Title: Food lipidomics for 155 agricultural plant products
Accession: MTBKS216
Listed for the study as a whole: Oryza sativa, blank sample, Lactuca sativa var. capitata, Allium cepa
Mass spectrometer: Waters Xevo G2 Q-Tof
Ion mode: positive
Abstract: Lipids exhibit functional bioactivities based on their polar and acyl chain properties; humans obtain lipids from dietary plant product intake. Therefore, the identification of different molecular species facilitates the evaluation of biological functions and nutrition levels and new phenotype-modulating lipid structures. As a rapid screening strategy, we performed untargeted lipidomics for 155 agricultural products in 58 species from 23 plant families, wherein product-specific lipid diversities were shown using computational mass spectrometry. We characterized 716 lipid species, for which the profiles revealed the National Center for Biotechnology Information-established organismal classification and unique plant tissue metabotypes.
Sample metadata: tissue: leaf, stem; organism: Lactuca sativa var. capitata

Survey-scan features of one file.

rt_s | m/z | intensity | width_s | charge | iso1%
572 | 1009.892 | 5.7e2 | 2 | - | -
572 | 546.518 | 4.2e2 | 2 | - | -
572 | 756.558 | 3.8e2 | 2 | - | -
572 | 996.884 | 3.6e2 | 3 | - | -
572 | 695.670 | 3.3e2 | 2 | - | -
572 | 1426.378 | 3.0e2 | 2 | - | -
573 | 831.718 | 5.6e2 | 2 | - | -
573 | 712.492 | 4.7e2 | 2 | - | -
573 | 860.810 | 2.8e2 | 1 | - | -
573 | 893.539 | 2.6e2 | 1 | - | -
573 | 207.168 | 2.4e2 | 2 | - | -
573 | 147.932 | 1.1e3 | 15 | - | -
573 | 969.897 | 5.8e2 | 1 | - | -
573 | 149.017 | 4.3e2 | 2 | - | -
573 | 970.866 | 4.0e2 | 2 | 1 | 64
573 | 894.541 | 3.8e2 | 2 | - | -
573 | 995.896 | 3.1e2 | 2 | 1 | 87
573 | 1010.902 | 4.5e2 | 5 | - | -
574 | 832.731 | 3.9e2 | 2 | - | -
574 | 1000.898 | 2.4e2 | 2 | - | -
574 | 930.844 | 1.0e3 | 2 | - | -
574 | 998.905 | 9.4e2 | 6 | - | -
574 | 969.845 | 6.2e2 | 2 | - | -
574 | 251.124 | 4.4e2 | 1 | - | -
574 | 171.148 | 4.2e2 | 4 | - | -
574 | 961.817 | 3.9e2 | 2 | - | -
574 | 199.169 | 2.7e2 | 5 | - | -
574 | 169.135 | 6.0e2 | 5 | - | -
574 | 988.862 | 2.7e2 | 2 | - | -
575 | 1024.917 | 1.0e3 | 2 | - | -
575 | 1024.899 | 9.7e2 | 3 | - | -
575 | 392.295 | 4.9e2 | 3 | - | -
575 | 1023.953 | 3.3e2 | 1 | - | -
575 | 932.855 | 2.5e2 | 2 | - | -
575 | 1023.908 | 8.6e2 | 3 | - | -
575 | 831.726 | 5.0e2 | 1 | - | -
575 | 1025.935 | 4.4e2 | 1 | - | -
575 | 1026.917 | 2.9e2 | 3 | - | -
575 | 962.806 | 2.9e2 | 2 | - | -
575 | 199.171 | 3.7e2 | 1 | - | -
576 | 999.908 | 6.4e2 | 2 | - | -
576 | 758.560 | 4.4e2 | 3 | - | -
576 | 932.894 | 2.4e2 | 2 | - | -
576 | 188.959 | 1.0e3 | 15 | - | -
576 | 931.843 | 7.6e2 | 5 | - | -
576 | 971.885 | 3.4e2 | 3 | - | -
576 | 977.795 | 3.0e2 | 2 | - | -
576 | 691.517 | 2.3e2 | 3 | - | -
576 | 985.895 | 4.5e2 | 6 | - | -
576 | 831.702 | 3.0e2 | 3 | - | -
576 | 149.025 | 7.4e2 | 6 | - | -
576 | 696.656 | 4.8e2 | 2 | - | -
576 | 969.860 | 3.8e2 | 2 | - | -
576 | 857.775 | 3.6e2 | 2 | - | -
576 | 183.146 | 2.6e2 | 4 | - | -
576 | 139.125 | 2.3e2 | 1 | - | -
577 | 1007.873 | 2.4e2 | 4 | - | -
577 | 1010.902 | 4.1e2 | 2 | - | -
577 | 714.503 | 3.7e2 | 5 | - | -
577 | 962.822 | 3.3e2 | 2 | - | -
577 | 856.818 | 1.1e3 | 2 | - | -
577 | 986.911 | 3.3e2 | 2 | - | -
577 | 1049.866 | 2.3e2 | 2 | - | -
577 | 1024.920 | 8.4e2 | 2 | 1 | 55
577 | 1006.888 | 5.8e2 | 2 | 1 | 45
577 | 697.639 | 4.3e2 | 1 | - | -
578 | 689.694 | 5.3e2 | 2 | - | -
578 | 199.173 | 3.0e2 | 2 | - | -
578 | 391.279 | 1.1e3 | 2 | 1 | 39
578 | 782.558 | 2.5e2 | 2 | - | -
578 | 697.677 | 5.0e2 | 2 | - | -
578 | 429.380 | 4.6e2 | 2 | - | -
578 | 151.121 | 3.7e2 | 3 | - | -
579 | 149.932 | 1.0e3 | 17 | - | -
579 | 958.860 | 5.6e2 | 1 | - | -
579 | 1021.848 | 5.3e2 | 3 | - | -
579 | 897.844 | 4.8e2 | 5 | - | -
579 | 987.914 | 3.3e2 | 1 | - | -
579 | 781.551 | 2.7e2 | 2 | - | -
579 | 987.850 | 2.4e2 | 2 | - | -
579 | 279.159 | 5.8e2 | 4 | - | -
579 | 782.583 | 2.3e2 | 3 | - | -
579 | 696.664 | 7.9e2 | 4 | - | -
579 | 128.107 | 5.6e2 | 3 | - | -
579 | 946.885 | 4.1e2 | 3 | - | -
579 | 871.558 | 3.7e2 | 2 | - | -
580 | 170.130 | 1.1e3 | 12 | - | -
580 | 945.864 | 8.8e2 | 4 | 1 | 38
580 | 957.889 | 4.6e2 | 4 | - | -
580 | 430.376 | 2.8e2 | 2 | - | -
580 | 1091.942 | 2.6e2 | 2 | - | -
580 | 918.871 | 5.4e2 | 2 | - | -
580 | 897.826 | 4.8e2 | 2 | - | -
580 | 1062.875 | 2.8e2 | 2 | - | -
580 | 861.759 | 2.7e2 | 2 | - | -
580 | 1063.953 | 2.4e2 | 1 | - | -
580 | 857.838 | 7.7e2 | 2 | - | -
580 | 125.106 | 4.7e2 | 2 | - | -
580 | 429.368 | 7.1e2 | 4 | - | -
580 | 1008.891 | 4.8e2 | 3 | - | -
580 | 782.557 | 3.1e2 | 1 | - | -
581 | 690.510 | 4.6e2 | 3 | - | -
581 | 429.377 | 8.8e2 | 3 | - | -
581 | 858.834 | 7.2e2 | 2 | - | -
581 | 1048.899 | 5.6e2 | 4 | 1 | 62
581 | 1111.729 | 3.8e2 | 2 | - | -
581 | 945.843 | 3.1e2 | 2 | - | -
581 | 945.882 | 5.7e2 | 1 | - | -
581 | 241.205 | 2.8e2 | 3 | - | -
581 | 716.508 | 2.7e2 | 3 | - | -
581 | 1064.931 | 2.3e2 | 5 | - | -
582 | 170.122 | 6.1e2 | 3 | - | -
582 | 149.029 | 4.6e2 | 3 | - | -
582 | 228.198 | 3.6e2 | 2 | - | -
582 | 691.521 | 2.6e2 | 3 | - | -
582 | 690.495 | 2.5e2 | 3 | - | -
582 | 688.716 | 1.0e3 | 4 | - | -
582 | 858.805 | 6.4e2 | 1 | - | -
582 | 898.848 | 4.0e2 | 1 | - | -
582 | 169.133 | 5.1e2 | 3 | - | -
582 | 696.672 | 3.3e2 | 2 | - | -
582 | 882.838 | 3.0e2 | 5 | - | -
582 | 139.121 | 4.9e2 | 2 | - | -
582 | 1073.985 | 4.0e2 | 3 | - | -
582 | 857.828 | 4.0e2 | 1 | - | -
583 | 712.489 | 3.0e2 | 2 | - | -
583 | 183.148 | 2.5e2 | 2 | - | -
583 | 171.149 | 3.6e2 | 2 | - | -
583 | 1110.757 | 3.5e2 | 2 | - | -
583 | 1048.928 | 5.9e2 | 1 | - | -
583 | 986.902 | 2.3e2 | 2 | - | -
583 | 1063.919 | 8.6e2 | 3 | - | -
583 | 265.148 | 3.2e2 | 2 | - | -
583 | 1049.912 | 3.0e2 | 1 | - | -
583 | 111.092 | 2.6e2 | 1 | - | -
583 | 125.104 | 2.5e2 | 3 | - | -
584 | 1050.908 | 3.5e2 | 3 | - | -
584 | 149.021 | 6.6e2 | 2 | - | -
584 | 908.834 | 5.9e2 | 4 | - | -
584 | 909.823 | 4.6e2 | 2 | - | -
584 | 1111.735 | 4.2e2 | 2 | 1 | 34
584 | 949.838 | 3.9e2 | 1 | - | -
584 | 756.550 | 2.9e2 | 3 | - | -
584 | 1090.933 | 3.7e2 | 3 | - | -
584 | 748.609 | 3.1e2 | 3 | - | -
585 | 1008.906 | 4.9e2 | 4 | - | -
585 | 909.836 | 3.7e2 | 3 | - | -
585 | 139.124 | 3.3e2 | 3 | - | -
585 | 1046.886 | 3.2e2 | 3 | - | -
585 | 714.510 | 4.7e2 | 5 | - | -
585 | 155.119 | 2.6e2 | 2 | - | -
585 | 782.560 | 2.7e2 | 2 | - | -
586 | 169.130 | 7.5e2 | 2 | - | -
586 | 1009.906 | 5.2e2 | 3 | - | -
586 | 251.123 | 2.5e2 | 2 | - | -
586 | 712.486 | 6.0e2 | 1 | - | -
586 | 190.961 | 5.7e2 | 1 | - | -
586 | 984.853 | 3.3e2 | 2 | - | -
586 | 153.130 | 2.5e2 | 2 | - | -
586 | 1098.965 | 2.3e2 | 2 | - | -
586 | 169.134 | 8.8e2 | 2 | - | -
586 | 1025.941 | 3.6e2 | 2 | - | -
586 | 1109.737 | 3.4e2 | 3 | - | -
586 | 984.896 | 8.5e2 | 3 | - | -
586 | 782.572 | 3.1e2 | 3 | - | -
587 | 1023.897 | 8.7e2 | 3 | - | -
587 | 1024.917 | 6.8e2 | 4 | 1 | 58
587 | 149.025 | 6.5e2 | 3 | - | -
587 | 1010.906 | 6.0e2 | 3 | - | -
587 | 1047.882 | 3.0e2 | 2 | - | -
587 | 987.819 | 2.8e2 | 2 | - | -
587 | 338.337 | 2.8e2 | 2 | - | -
587 | 190.958 | 1.1e3 | 7 | - | -
587 | 972.861 | 4.9e2 | 1 | - | -
587 | 1061.920 | 6.9e2 | 2 | - | -
587 | 149.928 | 6.7e2 | 3 | - | -
587 | 690.504 | 4.0e2 | 6 | - | -
587 | 690.518 | 4.2e2 | 3 | - | -
587 | 758.574 | 4.1e2 | 2 | - | -
587 | 997.895 | 4.1e2 | 2 | 1 | 55
587 | 142.128 | 2.9e2 | 2 | - | -
588 | 279.163 | 5.3e2 | 4 | - | -
588 | 1026.892 | 5.9e2 | 2 | - | -
588 | 696.471 | 3.6e2 | 1 | - | -
588 | 1011.898 | 2.9e2 | 1 | - | -
588 | 199.171 | 2.7e2 | 4 | - | -
589 | 139.123 | 5.2e2 | 3 | - | -
589 | 639.705 | 4.3e2 | 2 | - | -
589 | 149.021 | 7.8e2 | 2 | - | -
589 | 666.714 | 4.8e2 | 2 | - | -
589 | 1037.918 | 2.8e2 | 3 | - | -
590 | 1024.926 | 3.7e2 | 2 | - | -
590 | 871.566 | 3.4e2 | 1 | - | -
590 | 1009.896 | 2.6e2 | 1 | - | -
590 | 171.148 | 5.9e2 | 2 | - | -
590 | 984.872 | 3.2e2 | 2 | - | -
590 | 151.127 | 2.5e2 | 2 | - | -
590 | 996.899 | 6.7e2 | 3 | 1 | 51
590 | 893.561 | 4.2e2 | 2 | - | -
590 | 945.852 | 4.2e2 | 2 | - | -
590 | 1022.909 | 3.1e2 | 2 | - | -
590 | 137.106 | 2.5e2 | 4 | - | -
590 | 944.865 | 5.0e2 | 3 | 1 | 76
590 | 638.679 | 4.7e2 | 4 | - | -
590 | 806.793 | 3.0e2 | 4 | - | -
590 | 998.913 | 3.0e2 | 2 | - | -
590 | 198.159 | 3.0e2 | 2 | - | -
591 | 155.120 | 2.7e2 | 3 | - | -
591 | 807.780 | 2.5e2 | 4 | - | -
591 | 872.562 | 2.5e2 | 1 | - | -
591 | 1011.908 | 2.4e2 | 3 | - | -
591 | 149.929 | 1.1e3 | 6 | - | -
591 | 147.930 | 8.6e2 | 3 | - | -
591 | 970.871 | 9.8e2 | 4 | - | -
592 | 996.887 | 5.1e2 | 2 | - | -
592 | 945.884 | 4.8e2 | 2 | - | -
592 | 690.495 | 2.3e2 | 2 | - | -
592 | 999.920 | 5.5e2 | 2 | - | -
592 | 780.786 | 5.0e2 | 4 | - | -
592 | 207.165 | 3.7e2 | 2 | - | -
592 | 893.534 | 2.8e2 | 3 | - | -
592 | 756.562 | 2.5e2 | 2 | - | -
593 | 1000.898 | 5.8e2 | 2 | - | -
593 | 712.463 | 2.9e2 | 3 | - | -
593 | 932.854 | 9.5e2 | 2 | - | -
593 | 419.314 | 4.0e2 | 3 | - | -
593 | 169.129 | 6.8e2 | 2 | - | -
593 | 960.893 | 8.8e2 | 4 | 1 | 56
593 | 999.896 | 5.0e2 | 1 | - | -
593 | 759.573 | 4.4e2 | 2 | - | -
593 | 217.103 | 3.8e2 | 1 | - | -
593 | 781.786 | 3.2e2 | 3 | - | -
594 | 190.955 | 8.2e2 | 2 | - | -
594 | 169.139 | 3.4e2 | 3 | - | -
594 | 338.343 | 2.6e2 | 3 | - | -
594 | 575.508 | 2.4e2 | 2 | - | -
594 | 934.877 | 5.3e2 | 2 | - | -
594 | 139.126 | 2.3e2 | 2 | - | -
594 | 207.155 | 5.5e2 | 1 | - | -
595 | 158.154 | 3.0e2 | 4 | - | -
595 | 714.521 | 2.8e2 | 2 | - | -
595 | 756.545 | 2.8e2 | 3 | - | -
595 | 858.813 | 1.1e3 | 2 | - | -
595 | 183.149 | 4.3e2 | 2 | - | -
595 | 911.811 | 4.0e2 | 2 | - | -
595 | 279.151 | 2.4e2 | 2 | - | -
595 | 973.879 | 6.0e2 | 2 | - | -
595 | 764.752 | 5.0e2 | 1 | - | -
595 | 859.796 | 1.0e3 | 3 | - | -
595 | 129.103 | 3.3e2 | 4 | - | -
595 | 985.897 | 2.4e2 | 3 | - | -
596 | 947.674 | 4.7e2 | 2 | - | -
596 | 139.122 | 3.9e2 | 2 | - | -
596 | 155.116 | 2.7e2 | 2 | - | -
596 | 899.827 | 2.7e2 | 1 | - | -
596 | 139.127 | 3.3e2 | 1 | - | -
596 | 934.847 | 2.3e2 | 2 | - | -
597 | 999.919 | 2.3e2 | 2 | - | -
597 | 536.425 | 2.3e2 | 1 | - | -
597 | 1000.933 | 3.6e2 | 2 | - | -
597 | 858.819 | 9.3e2 | 3 | - | -
597 | 688.482 | 2.3e2 | 2 | - | -
597 | 911.853 | 4.2e2 | 3 | - | -
598 | 139.120 | 6.9e2 | 1 | - | -
598 | 427.381 | 3.2e2 | 2 | - | -
598 | 149.024 | 7.4e2 | 8 | - | -
598 | 190.957 | 8.8e2 | 13 | - | -
598 | 167.037 | 6.5e2 | 2 | - | -
598 | 958.895 | 4.3e2 | 2 | - | -
598 | 900.836 | 3.1e2 | 3 | - | -
598 | 871.569 | 6.0e2 | 2 | - | -
599 | 188.959 | 9.6e2 | 3 | - | -
599 | 858.792 | 8.2e2 | 2 | - | -
599 | 690.502 | 5.5e2 | 1 | - | -
599 | 780.560 | 3.3e2 | 1 | - | -
599 | 712.490 | 3.2e2 | 2 | - | -
599 | 199.173 | 3.2e2 | 2 | - | -
599 | 338.344 | 2.6e2 | 2 | - | -
599 | 151.120 | 3.3e2 | 4 | - | -
599 | 859.820 | 4.5e2 | 2 | - | -
600 | 199.166 | 3.5e2 | 2 | - | -
600 | 171.152 | 2.4e2 | 1 | - | -
601 | 169.136 | 5.6e2 | 3 | - | -
601 | 712.473 | 3.0e2 | 2 | - | -
601 | 690.712 | 9.2e2 | 3 | 1 | 43
601 | 129.102 | 2.8e2 | 2 | - | -
601 | 912.822 | 2.3e2 | 2 | - | -
601 | 997.896 | 5.6e2 | 1 | - | -
601 | 695.448 | 2.4e2 | 2 | - | -
602 | 279.157 | 3.4e2 | 1 | - | -
602 | 859.834 | 2.6e2 | 2 | - | -
602 | 169.132 | 1.0e3 | 2 | - | -
602 | 996.881 | 6.5e2 | 3 | - | -
602 | 893.545 | 3.4e2 | 2 | - | -
602 | 758.568 | 3.1e2 | 5 | - | -
602 | 996.905 | 5.0e2 | 4 | - | -
602 | 1025.913 | 4.0e2 | 3 | - | -
603 | 690.701 | 5.3e2 | 2 | - | -
603 | 338.342 | 3.0e2 | 1 | - | -
603 | 911.847 | 2.7e2 | 2 | - | -
603 | 391.277 | 7.3e2 | 2 | - | -
603 | 279.161 | 3.7e2 | 4 | - | -
603 | 996.923 | 3.0e2 | 3 | - | -
603 | 987.906 | 2.9e2 | 2 | - | -
603 | 217.111 | 2.8e2 | 2 | - | -
603 | 129.103 | 4.1e2 | 2 | - | -
603 | 1058.981 | 3.5e2 | 3 | - | -
603 | 171.133 | 3.0e2 | 1 | - | -
603 | 1011.889 | 2.8e2 | 2 | 1 | 66
603 | 984.891 | 1.0e3 | 3 | 1 | 90
603 | 392.285 | 3.9e2 | 4 | - | -
603 | 183.148 | 3.2e2 | 4 | - | -
603 | 171.149 | 2.7e2 | 2 | - | -
603 | 279.168 | 2.6e2 | 2 | - | -
604 | 445.363 | 2.5e2 | 2 | - | -
604 | 139.123 | 3.2e2 | 3 | - | -
604 | 1060.018 | 3.0e2 | 2 | - | -
604 | 1149.882 | 4.5e2 | 2 | - | -
604 | 155.106 | 4.4e2 | 2 | - | -
604 | 1012.921 | 2.8e2 | 1 | - | -
604 | 910.832 | 9.1e2 | 4 | - | -
604 | 149.025 | 6.3e2 | 4 | - | -
604 | 1010.914 | 4.9e2 | 2 | - | -
604 | 893.543 | 2.5e2 | 2 | - | -
605 | 1026.926 | 3.9e2 | 3 | - | -
605 | 872.576 | 6.0e2 | 3 | - | -
605 | 1059.019 | 6.4e2 | 2 | - | -
605 | 958.900 | 5.8e2 | 3 | - | -
605 | 125.106 | 5.6e2 | 1 | - | -
605 | 911.847 | 4.3e2 | 3 | - | -
605 | 188.950 | 4.0e2 | 3 | - | -
605 | 171.146 | 3.1e2 | 2 | - | -
605 | 151.119 | 3.6e2 | 2 | - | -
605 | 1025.923 | 3.5e2 | 1 | - | -
606 | 241.207 | 3.1e2 | 2 | - | -
606 | 155.117 | 2.5e2 | 2 | - | -
606 | 207.156 | 3.9e2 | 2 | - | -
606 | 139.119 | 2.4e2 | 2 | - | -
606 | 1060.017 | 4.4e2 | 2 | - | -
606 | 973.911 | 3.6e2 | 2 | - | -
606 | 782.561 | 3.1e2 | 2 | - | -
606 | 183.152 | 2.5e2 | 2 | - | -
606 | 371.310 | 2.4e2 | 2 | - | -
606 | 156.138 | 3.2e2 | 1 | - | -
607 | 149.023 | 7.5e2 | 11 | - | -
607 | 910.845 | 4.5e2 | 2 | - | -
607 | 972.904 | 4.5e2 | 4 | - | -
607 | 1026.914 | 3.7e2 | 2 | - | -
607 | 758.579 | 2.3e2 | 2 | - | -
607 | 171.150 | 3.8e2 | 1 | - | -
607 | 695.466 | 2.5e2 | 6 | - | -
608 | 1025.911 | 3.0e2 | 2 | - | -
608 | 714.509 | 2.5e2 | 2 | 1 | 63
608 | 886.854 | 2.4e2 | 1 | - | -
608 | 169.135 | 6.6e2 | 2 | - | -
608 | 973.896 | 3.3e2 | 3 | - | -
608 | 207.162 | 3.2e2 | 4 | - | -
608 | 893.542 | 3.1e2 | 2 | - | -
609 | 183.148 | 2.3e2 | 2 | - | -
609 | 1059.017 | 4.4e2 | 2 | - | -
609 | 427.368 | 2.3e2 | 3 | - | -
609 | 147.929 | 9.3e2 | 3 | - | -
609 | 714.496 | 2.7e2 | 2 | - | -
609 | 946.865 | 4.3e2 | 2 | - | -
609 | 884.856 | 4.2e2 | 2 | - | -
610 | 690.514 | 3.8e2 | 2 | - | -
610 | 241.201 | 5.3e2 | 5 | - | -
610 | 884.835 | 3.7e2 | 3 | - | -
610 | 129.106 | 3.4e2 | 1 | - | -
610 | 171.153 | 2.3e2 | 3 | - | -
610 | 947.881 | 4.9e2 | 3 | - | -
610 | 886.852 | 4.1e2 | 1 | - | -
610 | 893.526 | 3.2e2 | 2 | - | -
610 | 171.149 | 2.3e2 | 4 | - | -
611 | 209.080 | 6.6e2 | 1 | - | -
611 | 199.169 | 3.8e2 | 3 | - | -
611 | 149.028 | 3.8e2 | 2 | - | -
611 | 1048.908 | 3.2e2 | 3 | - | -
611 | 885.824 | 2.3e2 | 3 | - | -
611 | 392.284 | 3.4e2 | 3 | - | -
611 | 338.338 | 3.3e2 | 2 | - | -
611 | 714.501 | 3.1e2 | 2 | - | -
611 | 156.115 | 2.4e2 | 1 | - | -
611 | 1048.940 | 4.0e2 | 2 | - | -
611 | 972.886 | 4.8e2 | 1 | - | -
611 | 908.860 | 2.7e2 | 2 | - | -
611 | 419.317 | 2.5e2 | 1 | - | -
612 | 183.149 | 3.4e2 | 3 | - | -
612 | 167.040 | 2.6e2 | 2 | - | -
612 | 167.034 | 5.7e2 | 6 | - | -
613 | 190.959 | 7.6e2 | 2 | - | -
613 | 149.926 | 5.8e2 | 2 | - | -
613 | 934.876 | 5.7e2 | 1 | - | -
613 | 690.525 | 2.9e2 | 2 | - | -
613 | 190.956 | 7.2e2 | 2 | - | -
613 | 169.132 | 6.8e2 | 2 | - | -
614 | 780.548 | 4.1e2 | 2 | - | -
615 | 913.857 | 6.1e2 | 2 | - | -
615 | 392.293 | 5.2e2 | 4 | - | -
615 | 871.577 | 2.9e2 | 4 | - | -
